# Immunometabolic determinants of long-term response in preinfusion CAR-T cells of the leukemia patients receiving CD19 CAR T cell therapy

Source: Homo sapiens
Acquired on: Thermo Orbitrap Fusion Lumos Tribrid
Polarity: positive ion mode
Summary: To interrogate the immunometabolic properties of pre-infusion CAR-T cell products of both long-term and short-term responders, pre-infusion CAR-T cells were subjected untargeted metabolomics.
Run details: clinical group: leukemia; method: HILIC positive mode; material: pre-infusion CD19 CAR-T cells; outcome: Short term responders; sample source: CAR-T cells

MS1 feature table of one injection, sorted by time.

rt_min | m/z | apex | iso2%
0.96 | 348.2899 | 5.2e5 | -
0.96 | 417.3365 | 4.8e5 | -
0.96 | 279.2319 | 4.6e5 | -
0.96 | 225.1963 | 4.5e5 | -
0.96 | 399.3257 | 3.9e5 | -
0.96 | 341.2687 | 3.3e5 | -
0.96 | 318.1912 | 3.2e5 | -
0.96 | 380.3319 | 3.1e5 | -
0.96 | 468.3898 | 2.9e5 | -
0.96 | 396.3472 | 2.8e5 | -
0.96 | 424.3634 | 2.7e5 | -
0.96 | 294.2429 | 2.5e5 | -
0.96 | 241.1434 | 2.2e5 | -
0.96 | 379.3055 | 2.1e5 | -
0.96 | 250.9877 | 2.0e5 | -
0.96 | 320.2072 | 1.8e5 | -
0.96 | 226.1077 | 1.8e5 | -
0.96 | 253.1435 | 1.7e5 | -
0.96 | 304.1758 | 1.6e5 | -
0.96 | 332.1703 | 1.6e5 | -
0.96 | 145.1012 | 1.4e5 | -
0.96 | 410.2393 | 1.4e5 | -
0.96 | 270.2428 | 1.4e5 | -
0.97 | 345.2635 | 4.7e5 | -
0.97 | 384.3108 | 4.3e5 | -
0.97 | 382.3164 | 3.4e5 | -
0.97 | 274.1650 | 3.1e5 | -
0.97 | 431.3518 | 2.7e5 | -
0.97 | 299.1491 | 2.4e5 | -
0.97 | 125.0960 | 2.3e5 | -
0.97 | 133.1011 | 2.1e5 | -
0.97 | 249.1850 | 1.2e5 | -
0.98 | 350.3054 | 9.2e5 | -
0.98 | 202.1084 | 8.5e5 | -
0.98 | 133.0646 | 8.2e5 | -
0.98 | 125.0709 | 7.6e5 | -
0.98 | 161.0821 | 7.3e5 | -
0.98 | 136.0868 | 6.5e5 | -
0.98 | 362.2903 | 5.6e5 | -
0.98 | 454.3735 | 4.9e5 | -
0.98 | 103.8020 | 4.8e5 | -
0.98 | 366.3003 | 4.5e5 | -
0.98 | 103.0542 | 4.4e5 | -
0.98 | 263.1277 | 4.2e5 | -
0.98 | 138.0662 | 4.1e5 | -
0.98 | 464.3580 | 4.0e5 | -
0.98 | 106.0651 | 4.0e5 | -
0.98 | 117.0698 | 3.8e5 | -
0.98 | 398.3415 | 3.8e5 | -
0.98 | 132.0807 | 3.8e5 | -
0.98 | 104.0620 | 3.5e5 | -
0.98 | 333.2791 | 3.4e5 | -
0.98 | 103.8041 | 3.3e5 | -
0.98 | 166.0861 | 2.7e5 | -
0.98 | 115.0541 | 2.7e5 | -
0.98 | 111.0440 | 2.6e5 | -
0.98 | 251.1641 | 2.5e5 | -
0.98 | 93.0698 | 2.3e5 | -
0.98 | 83.0491 | 2.2e5 | -
0.98 | 147.1169 | 1.8e5 | -
0.98 | 272.1493 | 1.7e5 | -
0.98 | 159.0804 | 1.6e5 | -
0.98 | 209.1172 | 1.5e5 | -
0.98 | 436.2538 | 1.5e5 | -
0.98 | 450.2698 | 1.4e5 | -
0.98 | 182.1653 | 1.3e5 | -
0.99 | 446.2533 | 8.5e5 | -
0.99 | 526.4308 | 7.5e5 | -
0.99 | 369.2635 | 7.3e5 | -
0.99 | 280.2635 | 7.3e5 | -
0.99 | 453.1675 | 7.2e5 | -
0.99 | 440.3581 | 6.8e5 | -
0.99 | 514.2798 | 6.7e5 | -
0.99 | 111.0804 | 4.5e5 | -
0.99 | 279.1228 | 3.1e5 | -
0.99 | 165.0909 | 2.9e5 | -
0.99 | 269.1748 | 2.8e5 | -
0.99 | 147.0653 | 2.3e5 | -
0.99 | 367.2468 | 2.2e5 | -
0.99 | 225.1122 | 1.8e5 | -
0.99 | 316.1755 | 1.8e5 | -
0.99 | 79.0416 | 1.8e5 | -
0.99 | 351.2895 | 1.7e5 | -
0.99 | 297.1698 | 1.6e5 | -
0.99 | 325.2010 | 1.6e5 | -
0.99 | 253.1799 | 1.6e5 | -
0.99 | 210.1852 | 1.5e5 | -
1.00 | 445.2329 | 8.7e5 | -
1.00 | 121.0646 | 8.3e5 | -
1.00 | 357.3002 | 6.0e5 | -
1.00 | 207.1590 | 5.9e5 | -
1.00 | 229.1993 | 4.8e5 | -
1.00 | 484.3845 | 4.6e5 | -
1.00 | 115.0753 | 4.4e5 | -
1.00 | 295.2268 | 4.3e5 | -
1.00 | 296.2434 | 4.1e5 | -
1.00 | 147.1016 | 3.5e5 | -
1.00 | 376.2329 | 3.0e5 | -
1.00 | 202.0887 | 3.0e5 | -
1.00 | 136.1120 | 2.9e5 | -
